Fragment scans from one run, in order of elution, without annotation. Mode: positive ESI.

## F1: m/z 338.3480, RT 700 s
57.0693:9 67.0568:17 69.0710:26 69.0998:11 77.0415:12 79.0586:16 81.0725:41 83.0536:12 83.0884:38 85.0641:11 91.0591:13 93.0734:56 95.0873:100 96.0901:18 97.0650:63 97.1032:22 98.1051:9 100.0801:23 107.0912:30 109.1060:26 114.0949:18 119.0882:11 121.1082:11 123.1190:9 125.0972:9 135.1208:28 149.1455:11 250.9818:12

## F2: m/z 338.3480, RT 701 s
67.0563:51 69.0720:27 71.0915:14 72.0484:12 72.0791:12 79.0573:65 81.0753:18 83.0878:100 91.0570:27 93.0732:57 94.0768:24 95.0879:84 97.0678:33 97.1053:62 100.0789:61 107.0885:56 109.1035:17 111.0839:50 111.1184:14 121.1060:11 123.1157:14 125.1000:14 135.1115:25 135.1228:12 264.1230:17 265.0315:15 298.3193:32 298.9485:17

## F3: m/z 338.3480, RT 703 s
67.0562:18 69.0776:12 72.0817:8 79.0558:22 81.0711:75 83.0490:17 83.0883:52 86.0630:17 90.9689:8 91.0585:10 93.0670:11 93.0743:44 94.0769:13 95.0894:49 96.0967:9 97.0683:29 97.1035:27 98.0986:7 107.0898:19 108.0916:28 109.1059:20 111.0825:8 114.0932:14 121.1057:23 122.1090:8 130.1247:10 139.1155:8 298.3180:100

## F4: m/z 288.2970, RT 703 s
66.0367:5 68.0527:5 70.0661:15 70.0727:8 71.0706:7 71.0875:6 72.0512:8 88.0792:94 89.0840:8 106.0903:75 117.0759:6 119.0252:11 121.9057:27 127.9857:5 129.0563:7 140.9476:15 158.9668:6 168.9655:6 178.9999:6 179.0827:7 191.0108:9 195.9681:5 226.2557:11 246.2365:6 248.9852:10 253.9656:7 270.2810:21 288.2957:100

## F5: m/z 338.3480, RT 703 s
67.0565:10 69.0726:29 72.0859:10 77.0438:13 79.0572:26 81.0756:19 83.0516:16 83.0892:57 86.0636:8 91.0578:19 93.0728:26 94.0770:11 95.0885:32 97.0694:18 97.1043:20 102.0948:7 105.0755:8 107.0915:31 109.1041:16 111.0835:7 114.0938:8 116.1107:7 121.1052:16 123.1216:7 252.0990:8 296.3283:7 298.3170:100 299.3186:16

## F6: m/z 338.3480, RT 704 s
57.0755:6 67.0569:16 69.0751:30 71.0912:9 79.0558:14 81.0724:22 83.0892:39 85.1028:6 91.0592:22 91.0674:7 93.0737:17 95.0893:26 97.0665:21 97.1040:26 107.0900:12 108.0814:9 109.1048:8 110.0744:7 111.0815:11 121.1023:16 125.1023:11 128.1089:10 135.1249:12 257.2011:8 280.3125:7 298.3152:100 299.3199:11 300.3211:6

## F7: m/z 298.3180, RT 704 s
70.0703:5 71.0919:4 84.0868:7 86.0631:11 88.0788:10 98.1015:3 102.0545:8 102.0936:38 103.0991:14 116.1110:26 117.1084:3 119.0969:4 128.0672:8 130.1254:9 146.1069:19 163.0988:4 175.0998:5 186.1949:6 187.1482:4 227.0258:3 242.2548:4 250.0025:3 256.0989:4 265.0149:4 265.0457:8 267.1001:3 282.0678:4 298.3171:100

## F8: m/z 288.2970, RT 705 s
67.0581:9 70.0662:15 70.0728:5 71.0897:7 83.0867:4 85.1096:5 88.0802:100 102.0987:4 104.0209:4 106.0901:78 108.0798:4 132.0592:4 140.9521:4 143.9875:4 158.0499:3 175.9777:5 181.9643:3 199.9406:8 202.1287:4 240.0637:3 244.1374:4 244.2637:12 248.9962:25 250.9760:10 252.9541:4 269.2803:8 270.2820:16 288.2972:36

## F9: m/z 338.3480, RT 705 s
67.0577:13 69.0726:24 70.0749:7 72.0850:7 77.0400:6 77.0504:11 79.0587:11 81.0740:26 83.0880:28 84.0949:10 86.0622:15 88.0787:6 93.0733:38 95.0874:14 97.0653:12 97.1034:19 100.0798:10 102.0947:15 107.0880:8 108.0899:6 109.1012:29 111.0811:7 114.0931:19 121.1051:25 129.0780:8 296.2912:10 298.3191:100 299.3220:11

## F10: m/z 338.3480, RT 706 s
67.0608:12 69.0751:27 71.0893:20 79.0594:23 81.0736:37 83.0904:81 86.0646:13 86.0982:17 91.0565:15 92.0623:14 93.0745:86 95.0895:56 97.0683:24 97.1047:55 100.0808:38 102.0947:12 107.0882:76 109.1003:27 111.0867:19 114.0946:30 116.1128:21 117.1131:15 121.1060:16 139.1197:13 149.1395:12 265.0139:16 298.3199:100 299.3382:50

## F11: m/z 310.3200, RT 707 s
69.0716:2 72.0481:100 73.0514:2 79.0563:4 81.0686:2 93.0735:3 95.0867:3 97.1039:6 100.0794:12 114.0939:10 128.1100:10 142.1292:5 156.1478:2 212.2093:2 229.1921:2 268.2975:2

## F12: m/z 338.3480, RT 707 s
69.0749:20 79.0571:42 80.0598:14 81.0725:43 83.0508:10 83.0908:17 85.1050:18 86.0676:11 91.0582:36 93.0731:82 95.0872:49 96.0842:12 97.0721:13 97.1043:72 98.1095:10 100.0812:26 107.0910:56 111.0827:11 112.1212:11 121.1033:41 125.0993:20 129.1126:9 149.1395:38 250.9985:18 282.0499:11 296.3143:21 296.3376:11 298.3149:100

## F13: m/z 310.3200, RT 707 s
69.0728:2 72.0475:100 73.0486:3 83.0894:7 100.0808:11 114.0953:11 115.1007:2 128.1119:4 142.1263:6 310.3163:3

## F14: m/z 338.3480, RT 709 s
69.0752:17 77.0401:11 79.0579:62 81.0692:14 81.0778:11 83.0891:24 84.0919:13 85.1037:12 93.0742:65 95.0893:100 96.0928:11 97.0698:14 97.1056:87 98.1005:13 107.0888:35 108.0906:11 109.1030:18 111.0828:23 111.1214:14 121.1150:11 122.1163:11 122.1560:12 125.1006:12 135.1167:54 242.2415:9 251.0070:12 252.9466:14 298.3192:23

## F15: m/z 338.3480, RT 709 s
69.0745:100 77.0443:19 79.0578:26 81.0738:61 83.0544:20 83.0886:87 86.0633:18 91.0581:22 93.0732:52 95.0864:64 97.0679:25 97.1051:29 98.0728:12 100.0803:47 107.0869:21 109.1071:17 111.0832:21 114.0889:13 121.1061:33 125.0907:23 125.1421:14 135.1082:27 135.1238:14 139.1214:16 184.1217:12 237.2457:12 248.9952:15 296.3329:14

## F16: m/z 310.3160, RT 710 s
72.0495:100 81.0770:3 83.0888:4 91.0588:9 95.0920:4 97.1054:13 100.0823:15 100.9005:3 105.9555:5 107.0953:4 109.1054:7 114.0950:14 116.1145:3 128.1086:7 139.9529:5 145.1114:3 146.0814:4 148.0912:4 161.1068:4 170.1591:7 173.1408:9 185.1501:4 209.8742:6 215.1711:3 245.1374:3 250.9665:4 269.3009:13 283.1180:4

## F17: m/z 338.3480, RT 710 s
67.0517:14 69.0741:32 72.0830:17 79.0564:15 81.0728:69 83.0866:40 84.0876:15 86.0626:16 86.1025:13 91.0564:32 93.0723:33 94.0819:10 95.0853:94 97.0663:100 97.1067:44 100.0803:36 107.0878:77 109.1075:17 111.0830:35 114.0956:42 119.0848:20 121.1056:56 128.1113:19 133.1158:15 135.1212:41 149.1319:24 151.1515:15 207.1353:15

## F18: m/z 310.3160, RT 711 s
69.0729:8 72.0484:100 73.0572:5 81.0682:5 82.0795:4 88.0750:4 91.0561:18 95.0884:7 102.0941:7 105.0766:4 107.0872:4 110.1020:4 114.0925:21 128.1175:4 129.1557:5 133.1002:5 135.0773:4 142.1346:5 156.1422:4 160.1162:7 225.9333:4 230.0858:6 241.2016:4 250.9067:4 251.9109:4 252.9472:6 256.9267:4 296.3055:4

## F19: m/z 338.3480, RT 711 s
69.0724:18 71.0905:11 72.0489:11 72.0835:8 81.0717:22 83.0888:81 86.0673:22 93.0738:42 95.0889:100 97.0695:24 97.1031:41 98.1069:13 100.0811:12 107.0846:35 107.0979:12 108.0863:8 109.1056:22 111.0832:30 111.1206:22 114.1356:8 121.1064:40 133.1031:12 147.1218:9 149.1417:11 186.1504:63 191.1778:14 192.0028:8 227.1562:29

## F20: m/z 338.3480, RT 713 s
67.0560:32 69.0742:46 77.0437:33 79.0567:26 81.0743:76 83.0522:37 83.0894:33 86.0642:29 91.0606:25 93.0736:75 95.0898:75 97.0670:57 97.1048:100 98.0740:13 100.0828:22 107.0901:17 109.1057:16 110.1060:17 111.0841:41 121.1059:85 125.0962:16 135.1216:46 154.1328:24 248.9990:18 265.0303:17 298.3213:19 303.3070:16 314.3310:19

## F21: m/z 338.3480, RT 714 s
67.0571:18 69.0724:40 70.0760:10 71.0890:11 77.0448:14 79.0583:8 81.0733:27 83.0892:100 85.1064:9 91.0569:21 93.0746:54 94.0767:8 95.0896:41 95.1002:16 97.0683:25 97.1038:23 105.0754:8 107.0892:22 109.1064:10 111.1175:8 121.1066:11 125.1003:12 135.1230:27 156.0877:11 204.0101:9 225.2411:13 227.1096:8 278.0013:8

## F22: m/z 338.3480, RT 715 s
55.0567:14 67.0579:18 69.0713:21 71.0881:20 72.0496:18 72.0871:16 79.0566:33 81.0756:34 83.0496:10 83.0899:100 86.0657:14 91.0540:14 93.0755:70 94.0795:12 95.0909:32 96.0930:12 97.0676:39 97.1018:60 98.0999:15 100.0797:77 105.0665:16 107.0947:14 109.1059:12 111.0850:34 114.0945:14 121.1076:13 139.1166:16 149.1382:26

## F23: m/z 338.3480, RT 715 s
67.0578:43 69.0723:80 79.0560:23 81.0724:45 83.0557:13 83.0892:82 84.0908:12 85.1045:12 86.0968:25 91.0570:26 93.0727:83 95.0888:100 96.0916:11 97.0734:22 97.1032:52 98.1078:13 100.0786:26 109.1064:53 111.0847:44 111.1212:14 114.0912:14 121.1031:21 123.1245:11 133.1031:11 135.1239:28 142.1306:11 246.2331:11 281.0585:16

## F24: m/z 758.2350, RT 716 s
73.0492:8 147.0704:30 148.0696:3 149.0499:22 207.0373:13 209.0193:4 221.0907:26 222.0919:5 225.0505:7 265.0234:3 267.0060:7 281.0583:100 282.0588:19 283.0588:7 299.0677:5 324.9940:6 326.9740:21 327.9750:6 341.0262:46 342.0266:9 343.0212:6 355.0740:9 356.0762:3 415.0460:9 416.0490:2

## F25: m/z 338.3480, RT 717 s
55.0567:12 67.0602:10 69.0734:23 71.0853:15 72.0893:12 77.0418:24 79.0582:60 81.0740:16 83.0908:100 86.0652:11 93.0736:50 94.0774:10 95.0881:64 97.0702:33 97.1045:42 98.1090:10 102.0931:17 107.0911:18 109.1020:18 111.1225:10 114.0934:20 121.1043:22 125.0983:20 135.1212:38 170.1951:9 280.3121:10 296.3374:15 296.9271:28

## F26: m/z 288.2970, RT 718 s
54.9036:6 68.0584:7 70.0661:63 82.0658:12 84.0463:6 88.0779:94 89.0821:9 100.0801:20 102.0882:5 102.0942:11 102.1000:7 106.0896:96 107.0795:8 123.9137:13 133.0767:7 134.0443:5 150.9780:6 190.0776:11 192.9949:6 205.0204:11 206.0181:5 207.1321:6 212.0062:6 248.9968:25 252.9630:7 270.2888:29 271.2889:6 288.2966:100

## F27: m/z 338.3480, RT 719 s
55.0552:20 67.0600:44 69.0709:22 70.0679:25 70.0773:16 77.0433:11 79.0583:26 81.0734:83 83.0904:100 85.1046:10 91.0582:35 93.0725:62 95.0873:48 96.0849:10 96.0936:10 97.0683:22 97.1031:76 100.0749:16 107.0883:21 111.0854:16 112.1238:12 114.0944:17 121.1039:14 125.0960:10 135.1253:16 149.1399:20 150.0888:16 321.3112:12

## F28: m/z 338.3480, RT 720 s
69.0761:27 72.0848:20 79.0548:18 81.0735:68 82.0755:18 83.0520:12 83.0894:64 85.1041:12 86.0627:23 86.0993:13 91.0575:22 93.0748:26 95.0884:100 97.0694:28 97.1044:51 100.0769:23 100.1114:11 105.0809:15 107.0929:46 109.1036:28 111.0860:11 114.0980:28 121.1010:20 135.1216:44 177.1711:11 238.0951:31 295.3060:15 314.3397:13

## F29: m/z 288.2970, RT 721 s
70.0685:45 71.0799:4 77.0075:6 83.0658:5 85.1091:4 86.0612:8 88.0802:100 102.1006:9 103.0523:6 106.0918:45 107.0919:4 109.0659:4 121.0791:4 148.0907:9 149.0902:7 162.0733:6 166.0783:4 189.0767:14 205.0218:10 207.0686:8 219.0829:4 222.9390:4 244.2795:10 245.2751:21 248.9940:8 252.9431:7 272.1407:4 288.2968:71

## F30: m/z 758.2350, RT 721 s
73.0513:6 147.0702:34 148.0724:2 149.0497:23 207.0367:15 209.0169:3 221.0909:26 222.0915:5 225.0496:4 265.0253:6 267.0085:10 268.9886:3 281.0580:100 282.0586:20 283.0554:8 299.0684:3 324.9932:6 326.9738:21 327.9739:4 328.9712:4 341.0256:49 342.0241:14 343.0241:4 355.0789:7 356.0763:3 400.9979:3 415.0436:6
